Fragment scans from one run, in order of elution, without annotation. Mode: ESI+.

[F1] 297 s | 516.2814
weak: m/z 458.2090 355.1756 252.1440 103.0402 85.0311
medium: m/z 457.2058 313.1626 163.1178
very strong: m/z 162.1144

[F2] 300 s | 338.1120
strong: m/z 215.0206 197.0160 149.0601 133.1014 121.0669 105.0356 95.0854 85.0316
very strong: m/z 338.1118 168.1410

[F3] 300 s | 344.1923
medium: m/z 240.1982 179.0732 164.0813 163.1496 149.0616 107.0874 106.0383
strong: m/z 135.0464
very strong: m/z 163.0774 105.0354

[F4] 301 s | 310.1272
weak: m/z 265.2293 168.9563 167.9608 86.9928
medium: m/z 184.9699 118.0340 100.0231 71.0156
strong: m/z 116.0181
very strong: m/z 166.9583

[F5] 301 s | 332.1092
weak: m/z 109.1029
medium: m/z 177.0309 150.0657 140.0162
strong: m/z 105.0358
very strong: m/z 149.0617

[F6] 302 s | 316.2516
weak: m/z 106.0382
medium: m/z 150.0646
strong: m/z 105.0356
very strong: m/z 149.0617

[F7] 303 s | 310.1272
weak: m/z 168.9570 167.9592 107.0869
medium: m/z 184.9691 105.0359 100.0240 71.0155
strong: m/z 118.0338 116.0180
very strong: m/z 166.9580

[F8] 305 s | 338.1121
strong: m/z 197.0128
very strong: m/z 338.1101 336.2366 215.0233 181.0637 163.0537 149.0631 105.0353 95.0881 81.0731

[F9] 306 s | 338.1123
medium: m/z 319.2762 166.1202 162.1150 121.0678
strong: m/z 293.2254 215.0267 163.0544 105.0714 79.0562
very strong: m/z 338.1134

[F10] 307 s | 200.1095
weak: m/z 121.0662
medium: m/z 185.0845 107.0742 105.0404 91.0559
strong: m/z 200.1104 108.0465 106.0671
very strong: m/z 109.0540

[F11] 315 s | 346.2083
medium: m/z 240.2355 165.1652 163.0763 109.1030 95.0862 81.0725
strong: m/z 121.0299 105.0349
very strong: m/z 165.0561 149.0616

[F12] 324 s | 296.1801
strong: m/z 117.0708 93.0712 91.0559 81.0721
very strong: m/z 145.1031 144.1035 131.0874 105.0716 85.0305 79.0566

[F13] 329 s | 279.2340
medium: m/z 215.0228 147.1169 135.1181 131.0855 121.1013 107.0845 81.0715
strong: m/z 95.0870 93.0720
very strong: m/z 277.1796

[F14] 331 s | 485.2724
weak: m/z 471.3114 427.1989 414.3107 342.1754 125.0969
medium: m/z 426.1986 413.3088 324.1645 163.1165
very strong: m/z 162.1138

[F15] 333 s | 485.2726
weak: m/z 431.3166 427.2003 414.3127 324.1661 125.0979 103.0400
medium: m/z 426.1977 413.3078 163.1179
very strong: m/z 162.1138

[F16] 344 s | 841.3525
weak: m/z 722.3092 601.2664 340.2025 279.1763
medium: m/z 782.3350 721.3113 661.2859 339.1986
strong: m/z 781.3309
very strong: m/z 841.3538

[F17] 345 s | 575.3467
strong: m/z 415.2376 387.2403 369.2271 365.1386 189.1126 171.1021 125.0971
very strong: m/z 337.1061 261.1107 227.1291

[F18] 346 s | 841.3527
weak: m/z 783.3328 601.2668 339.1981
medium: m/z 782.3322 722.3130 721.3090 661.2836 279.1742
strong: m/z 781.3321
very strong: m/z 841.3516

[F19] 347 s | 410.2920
medium: m/z 410.2943 189.1664 163.1498 163.0732 135.1189 135.0809 121.1017 107.0869 93.0695
very strong: m/z 119.0870

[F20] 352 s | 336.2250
strong: m/z 294.2484 285.0682 215.0237 197.0092 155.1068 154.1240 150.0639
very strong: m/z 336.2243 149.0617 105.0363

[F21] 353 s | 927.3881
weak: m/z 869.3712 808.3494 747.3224 687.3044 425.2346 365.2136
medium: m/z 868.3671 867.3664 807.3466
very strong: m/z 927.3885

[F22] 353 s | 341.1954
weak: m/z 162.1140 121.0661 106.0363 85.0301
medium: m/z 285.1344 269.1359 164.0823
strong: m/z 341.1942
very strong: m/z 163.0761 105.0349

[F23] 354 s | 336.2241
strong: m/z 294.2414 267.0546 153.1379 151.0661 95.0540
very strong: m/z 336.2249 215.0236 197.0152 149.0586 105.0347

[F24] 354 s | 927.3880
weak: m/z 869.3706 808.3495 747.3218 425.2357 365.2118 305.1910
medium: m/z 868.3672 807.3460
strong: m/z 867.3661
very strong: m/z 927.3885

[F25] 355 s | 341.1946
weak: m/z 321.2594 138.0930 106.0380 91.0554
medium: m/z 285.1295 269.1352 164.0781
very strong: m/z 341.1945 163.0761 105.0346

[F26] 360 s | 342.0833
medium: m/z 283.0272 239.0009 212.9853 195.0117 168.9951 150.9850 106.0383
strong: m/z 163.0753
very strong: m/z 149.0602 105.0341

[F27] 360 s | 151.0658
weak: m/z 96.0536 78.0438
medium: m/z 149.0603 106.0389
strong: m/z 95.0502 77.0405
very strong: m/z 105.0359

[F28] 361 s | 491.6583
medium: m/z 476.1125 389.0921 371.0817 335.1005 285.0652 215.0229
strong: m/z 475.1084 105.0344
very strong: m/z 334.0977 149.0603

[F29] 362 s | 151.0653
weak: m/z 96.0538 78.0437
medium: m/z 149.0601 106.0391
strong: m/z 95.0502 77.0405
very strong: m/z 105.0358

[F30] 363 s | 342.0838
medium: m/z 239.0001 230.9956 212.9852 195.0107 168.9940 163.0754 150.9846
strong: m/z 283.0266
very strong: m/z 149.0598 105.0343

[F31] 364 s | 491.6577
medium: m/z 476.1115 389.0920 371.0815 335.1004 285.0651 215.0230
strong: m/z 475.1084 105.0343
very strong: m/z 334.0974 149.0602

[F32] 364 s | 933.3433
weak: m/z 638.2399 622.2293
medium: m/z 637.2374 621.2289 469.0480
strong: m/z 620.2302
very strong: m/z 619.2268

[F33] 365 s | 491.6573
medium: m/z 476.1115 389.0915 371.0816 335.1004 285.0652 215.0235
strong: m/z 475.1085 105.0344
very strong: m/z 334.0977 149.0602

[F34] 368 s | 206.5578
medium: m/z 160.9893 150.9888 125.0588 107.0852 106.0363 95.0514 77.0402
strong: m/z 179.0015
very strong: m/z 197.0124 105.0351

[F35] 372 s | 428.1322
medium: m/z 267.0545
strong: m/z 285.0664 263.0442 245.0337 215.0229 181.0395 163.0282 149.0603
very strong: m/z 271.0738 105.0341

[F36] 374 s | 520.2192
weak: m/z 517.3777 337.1262 333.0970 185.0774 99.0442
medium: m/z 193.0864 150.0638 105.0338
strong: m/z 184.0733
very strong: m/z 149.0602

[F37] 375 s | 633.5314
medium: m/z 337.1036 300.2627 282.2514 253.2534 245.2277 155.1436
strong: m/z 263.2373
very strong: m/z 299.2589 281.2477 149.0601

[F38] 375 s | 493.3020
medium: m/z 373.2287 371.0807 335.1010 285.0647 215.0237 184.0721
strong: m/z 475.1078
very strong: m/z 334.0974 149.0605 105.0344

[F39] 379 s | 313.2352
weak: m/z 293.2106
medium: m/z 313.2355 150.0632
strong: m/z 105.0342
very strong: m/z 149.0600

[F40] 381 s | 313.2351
weak: m/z 293.2104
medium: m/z 313.2349 150.0631
strong: m/z 105.0342
very strong: m/z 149.0600

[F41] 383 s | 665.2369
weak: m/z 353.1276
medium: m/z 338.1079
strong: m/z 352.1240
very strong: m/z 351.1207 337.1053

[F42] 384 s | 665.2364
weak: m/z 663.4296 353.1298
medium: m/z 338.1082
strong: m/z 352.1236
very strong: m/z 351.1201 337.1047

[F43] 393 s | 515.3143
medium: m/z 515.3142 513.3514 478.3295 460.2497
strong: m/z 313.2734 162.1113 146.9811
very strong: m/z 459.2486 149.0603 104.1071

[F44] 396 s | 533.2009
medium: m/z 521.1471 399.1110 363.1303 215.0224 164.0787
strong: m/z 504.1403
very strong: m/z 503.1373 362.1276 163.0752 105.0339

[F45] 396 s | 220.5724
medium: m/z 168.9952 160.9921 150.9842 106.0393 95.0506 77.0389
strong: m/z 179.0006
very strong: m/z 215.0220 197.0118 105.0352

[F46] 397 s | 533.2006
medium: m/z 521.1482 399.1095 363.1297 215.0219 197.0119
strong: m/z 504.1410
very strong: m/z 503.1370 362.1269 163.0749 105.0338

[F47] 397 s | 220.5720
medium: m/z 216.0249 168.9934 150.9828 95.0495 77.0381
strong: m/z 179.0015 160.9906
very strong: m/z 215.0221 197.0114 105.0348

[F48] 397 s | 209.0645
medium: m/z 197.0111 179.0027 77.0403
strong: m/z 149.0600 95.0509
very strong: m/z 105.0338

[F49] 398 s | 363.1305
weak: m/z 216.0234 160.9901 95.0501
medium: m/z 197.0118 179.0010 164.0788 106.0370
strong: m/z 215.0217 163.0750
very strong: m/z 105.0339

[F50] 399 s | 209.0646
weak: m/z 152.0616 79.0561
medium: m/z 179.0010 160.9886 106.0372 95.0493 77.0386
strong: m/z 197.0123
very strong: m/z 149.0595 105.0341

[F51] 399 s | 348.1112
medium: m/z 179.0013 164.0778 107.0405 106.0367 95.0490
strong: m/z 197.0123 163.0758 149.0591
very strong: m/z 215.0216 105.0333

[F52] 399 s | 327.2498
weak: m/z 179.0000 121.1006 109.1007
medium: m/z 215.0223 197.0100 163.0752 156.9897 149.0579 105.0345
very strong: m/z 327.2502

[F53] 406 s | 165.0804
weak: m/z 96.0533 78.0429
medium: m/z 106.0383
strong: m/z 95.0497 77.0399
very strong: m/z 105.0354

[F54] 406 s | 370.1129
weak: m/z 368.1424 209.0260 164.0772 150.9815 95.0494 77.0400
medium: m/z 253.0149 106.0367
strong: m/z 163.0745
very strong: m/z 105.0339

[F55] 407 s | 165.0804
weak: m/z 96.0528 78.0435
medium: m/z 106.0382
strong: m/z 95.0497 77.0400
very strong: m/z 105.0354

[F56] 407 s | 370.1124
weak: m/z 368.1463 311.0579 212.9826 209.0249 164.0784 95.0490
medium: m/z 253.0147 106.0373
strong: m/z 163.0750
very strong: m/z 105.0336

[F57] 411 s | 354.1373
medium: m/z 199.0422 106.0367 99.0824 95.0482
strong: m/z 163.0748
very strong: m/z 105.0336

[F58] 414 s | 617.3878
strong: m/z 558.0142 477.9883 321.2372 247.2048 177.1118 124.0809 121.0643
very strong: m/z 540.0034 133.0859 89.0603

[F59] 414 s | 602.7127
strong: m/z 407.2031 247.2048 177.1113 165.0906 124.0811 102.0681
very strong: m/z 365.1348 133.0858 121.0646 89.0604

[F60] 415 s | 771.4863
medium: m/z 121.0665
strong: m/z 769.4714 768.9694 768.4636 291.2351 124.0824
very strong: m/z 247.2088 177.1138 133.0874 89.0617

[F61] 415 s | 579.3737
strong: m/z 495.2622 451.2362 407.2072 291.2350 247.2091 177.1143 102.0702
very strong: m/z 133.0877 121.0663 89.0618

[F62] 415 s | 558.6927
strong: m/z 543.4840 419.3935 407.2090 307.2672 247.2088 177.1138 124.0832
very strong: m/z 133.0874 121.0662 89.0619

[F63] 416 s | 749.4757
strong: m/z 747.4591 746.9540 746.4500 291.2347 124.0830 121.0661 89.0619
very strong: m/z 247.2084 177.1145 133.0880

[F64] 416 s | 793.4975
medium: m/z 791.4915 790.9833 790.4762 291.2356 247.2083 177.1144 144.0792 133.0877 89.0616
very strong: m/z 793.4859

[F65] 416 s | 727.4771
strong: m/z 725.4543 724.9502 291.2397 177.1171 124.0844 121.0687
very strong: m/z 724.4459 247.2117 133.0895 89.0632

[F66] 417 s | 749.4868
strong: m/z 747.4688 746.9636 291.2392 165.0953 121.0684 89.0633
very strong: m/z 746.4603 247.2124 177.1168 133.0897

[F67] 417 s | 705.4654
medium: m/z 702.9363 366.1481 291.2393 121.0682
strong: m/z 702.4335 247.2119 177.1169 133.0898 89.0630
very strong: m/z 365.1456

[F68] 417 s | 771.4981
strong: m/z 769.4834 291.2397 247.2123 166.0947 121.0683 89.0631
very strong: m/z 768.9783 768.4753 177.1172 133.0898

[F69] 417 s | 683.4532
strong: m/z 681.4239 680.9218 291.2397 177.1167 124.0844 121.0680 89.0630
very strong: m/z 680.4201 247.2121 133.0897

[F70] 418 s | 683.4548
strong: m/z 681.4277 291.2407 177.1179 124.0853 121.0690
very strong: m/z 680.9247 680.4226 247.2134 133.0903 89.0636

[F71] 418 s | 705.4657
strong: m/z 703.4416 702.9385 291.2411 247.2132 177.1178 121.0689 89.0634
very strong: m/z 702.4371 365.1476 133.0904

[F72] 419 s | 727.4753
strong: m/z 725.4575 291.2407 177.1175 166.0958 121.0688
very strong: m/z 724.9539 724.4506 247.2130 133.0903 89.0636

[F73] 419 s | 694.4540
strong: m/z 495.2718 451.2443 407.2172 166.0959 144.0818
very strong: m/z 291.2410 247.2133 177.1170 133.0902 89.0634

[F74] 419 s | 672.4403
strong: m/z 495.2710 451.2447 407.2167 291.2411 166.0964 121.0685 89.0634
very strong: m/z 247.2130 177.1175 133.0903

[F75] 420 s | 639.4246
strong: m/z 637.3982 291.2406 177.1178 121.0688 102.0716
very strong: m/z 636.8979 636.3953 247.2133 133.0903 89.0635

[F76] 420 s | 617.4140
strong: m/z 615.3852 540.0238 291.2409 177.1174 121.0689
very strong: m/z 614.8845 614.3812 247.2132 133.0904 89.0635

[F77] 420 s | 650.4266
strong: m/z 495.2731 451.2444 407.2161 337.1151 121.0689
very strong: m/z 291.2401 247.2136 177.1180 133.0902 89.0637

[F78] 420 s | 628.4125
strong: m/z 495.2738 451.2451 407.2168 291.2407 177.1176 144.0816 121.0690
very strong: m/z 247.2133 133.0905 89.0635

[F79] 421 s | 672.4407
strong: m/z 495.2737 451.2456 407.2174 291.2415 177.1183 144.0815 121.0686
very strong: m/z 247.2135 133.0903 89.0635

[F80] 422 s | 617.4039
strong: m/z 319.2326 291.2398
very strong: m/z 614.8813 614.3790 540.0209 247.2125 177.1167 133.0901 121.0687 89.0630

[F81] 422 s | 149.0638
medium: m/z 149.0634 106.0402 95.0524
strong: m/z 77.0428
very strong: m/z 105.0381

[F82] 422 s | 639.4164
medium: m/z 124.0844
strong: m/z 637.3973 636.8942 291.2396 247.2130 177.1169 121.0682 89.0632
very strong: m/z 636.3933 133.0896

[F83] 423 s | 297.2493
medium: m/z 170.1294 135.1197 107.0889 93.0723 67.0575
strong: m/z 155.1462 109.1042 95.0883 81.0730
very strong: m/z 169.1265

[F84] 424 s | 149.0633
weak: m/z 105.0097 96.0552
medium: m/z 149.0629 106.0410 77.0413
strong: m/z 95.0518
very strong: m/z 105.0376

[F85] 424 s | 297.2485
medium: m/z 251.2426 184.1456 121.1038 93.0726 81.0730
strong: m/z 169.1622 169.1257 109.1043 95.0882
very strong: m/z 183.1418

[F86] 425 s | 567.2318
weak: m/z 446.1920 348.1197 241.2208 233.0833 177.1160 89.0627
medium: m/z 445.1936 133.0902
strong: m/z 347.1175
very strong: m/z 567.2321

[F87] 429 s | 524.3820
weak: m/z 506.3690 133.0883
medium: m/z 521.3187 341.3127 185.0795 125.0025 86.0995
strong: m/z 524.3822 104.1097
very strong: m/z 184.0769

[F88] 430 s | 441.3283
weak: m/z 387.1611 291.2374 247.2104 165.0947 149.1376 133.0897 121.1033 89.0629
medium: m/z 121.0678
very strong: m/z 441.3273

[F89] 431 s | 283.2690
very strong: m/z 149.1358 135.1192 121.1041 107.0882 97.1039 97.0673 95.0883 93.0731 83.0887 81.0731

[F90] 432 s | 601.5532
medium: m/z 266.2613 149.1354
strong: m/z 479.1779 382.1055 284.2726 247.2467
very strong: m/z 381.1027 283.2689 265.2577 233.0828

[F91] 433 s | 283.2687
very strong: m/z 149.1357 135.1200 121.1040 107.0885 97.1034 97.0683 95.0882 93.0724 83.0889 81.0724

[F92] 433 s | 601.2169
weak: m/z 480.1811 382.1041 247.2461 133.0887
medium: m/z 479.1776 381.1021 283.2683 265.2579 233.0829
very strong: m/z 601.2169

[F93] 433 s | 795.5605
weak: m/z 793.5449 792.6140 177.1158 133.0881 89.0628
very strong: m/z 795.5607

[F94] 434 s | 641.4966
medium: m/z 357.2390 221.1418 111.1200 85.1045
strong: m/z 177.1154 163.0786 149.0629 89.0626
very strong: m/z 639.4203 133.0885

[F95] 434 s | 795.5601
weak: m/z 793.5426 133.0885 89.0624
very strong: m/z 795.5607

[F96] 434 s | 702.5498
medium: m/z 686.5287 503.3159 221.1426 117.0938 85.1036
strong: m/z 702.5509 685.5251 89.0627
very strong: m/z 177.1156 133.0889

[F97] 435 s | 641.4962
medium: m/z 472.3103 221.1429 134.0920 85.1046
strong: m/z 177.1160 163.0788 149.0633
very strong: m/z 639.4203 133.0887 89.0624

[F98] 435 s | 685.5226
medium: m/z 221.1430 134.0928 117.0944 113.1343 87.0473 85.1044
strong: m/z 683.4468 177.1154
very strong: m/z 133.0888 89.0622

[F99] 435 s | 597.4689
strong: m/z 479.1776 177.1152 85.1049
very strong: m/z 595.3943 381.1024 233.0832 163.0785 149.0626 133.0887 89.0624

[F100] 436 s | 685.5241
medium: m/z 221.1442 127.1512 117.0942 111.1188 87.0469 85.1048
strong: m/z 683.4456 177.1159 89.0622
very strong: m/z 133.0889

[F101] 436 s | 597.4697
medium: m/z 479.1771 163.0792 85.1040
strong: m/z 595.3937 381.1008 233.0830 177.1157 149.0620
very strong: m/z 133.0889 89.0628

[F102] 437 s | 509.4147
medium: m/z 340.2254 333.1949 327.2058 289.1668 134.0920 85.1038
strong: m/z 177.1151
very strong: m/z 507.3399 133.0888 89.0628

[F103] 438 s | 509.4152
medium: m/z 333.1947 327.2079 283.1812 111.1206 97.1028
strong: m/z 177.1148 85.1042
very strong: m/z 507.3396 133.0889 89.0625

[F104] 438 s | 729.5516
medium: m/z 227.2413 221.1429 183.2160 134.0921 117.0938 113.1349 85.1040
strong: m/z 89.0627
very strong: m/z 177.1161 133.0891

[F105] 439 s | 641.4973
medium: m/z 221.1418 127.1505 117.0940 113.1347 99.1195 85.1045 71.0893
strong: m/z 177.1160
very strong: m/z 133.0890 89.0626

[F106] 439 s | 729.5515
medium: m/z 221.1424 183.2147 134.0922 117.0940 113.1355 87.0471 85.1040
strong: m/z 177.1156
very strong: m/z 133.0891 89.0623

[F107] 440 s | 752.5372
strong: m/z 752.5383
very strong: m/z 751.5348

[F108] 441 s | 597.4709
weak: m/z 99.1196
medium: m/z 183.2149 134.0921 127.1509 111.1196 71.0891
strong: m/z 177.1161 85.1044
very strong: m/z 133.0889 89.0629

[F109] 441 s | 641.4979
medium: m/z 221.1432 183.2147 134.0926 117.0941 87.0475 85.1042 71.0896
strong: m/z 177.1160
very strong: m/z 133.0890 89.0627

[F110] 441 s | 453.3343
medium: m/z 251.0851 177.1156 124.0836 102.0711 73.0315
strong: m/z 451.2991 133.0890 89.0630
very strong: m/z 450.7968 450.2947

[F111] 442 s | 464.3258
medium: m/z 333.1948 283.1803 221.1440 195.1279 134.0915 71.0891
strong: m/z 177.1159 85.1044
very strong: m/z 133.0891 89.0624

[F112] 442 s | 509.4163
medium: m/z 327.2082 283.1799 184.0786 117.0942 90.0661 71.0895
strong: m/z 177.1164 85.1041
very strong: m/z 133.0891 89.0628

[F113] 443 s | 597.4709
medium: m/z 415.2617 221.1417 183.2152 134.0929 117.0941 85.1045 71.0890
strong: m/z 177.1160
very strong: m/z 133.0889 89.0626

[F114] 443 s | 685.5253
medium: m/z 221.1424 183.2148 134.0921 127.1513 117.0939 99.1205 85.1044
strong: m/z 177.1160 89.0626
very strong: m/z 133.0893

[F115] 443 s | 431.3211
medium: m/z 406.2649 277.1006 251.0863 207.0569 177.1161
strong: m/z 133.0897 89.0631
very strong: m/z 429.3286 428.7828 428.2824

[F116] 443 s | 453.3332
medium: m/z 451.2986 428.2835 277.0984 251.0863 177.1161 102.0699
strong: m/z 133.0891 89.0625
very strong: m/z 450.7961 450.2944

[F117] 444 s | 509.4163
medium: m/z 327.2079 283.1809 274.1869 113.1349 111.1182 71.0891
strong: m/z 177.1155 85.1041
very strong: m/z 133.0891 89.0625

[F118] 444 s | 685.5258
medium: m/z 221.1435 183.2144 134.0929 127.1511 117.0942 113.1352 85.1041
strong: m/z 177.1162
very strong: m/z 133.0891 89.0627

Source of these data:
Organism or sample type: Homo sapiens
Mass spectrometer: maXis
Preparation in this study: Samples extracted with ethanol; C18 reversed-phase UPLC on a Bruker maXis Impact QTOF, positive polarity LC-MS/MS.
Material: feces
Clinical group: healthy late preterm infant
Method: C18 RP-UPLC maXis Impact positive mode
Keywords: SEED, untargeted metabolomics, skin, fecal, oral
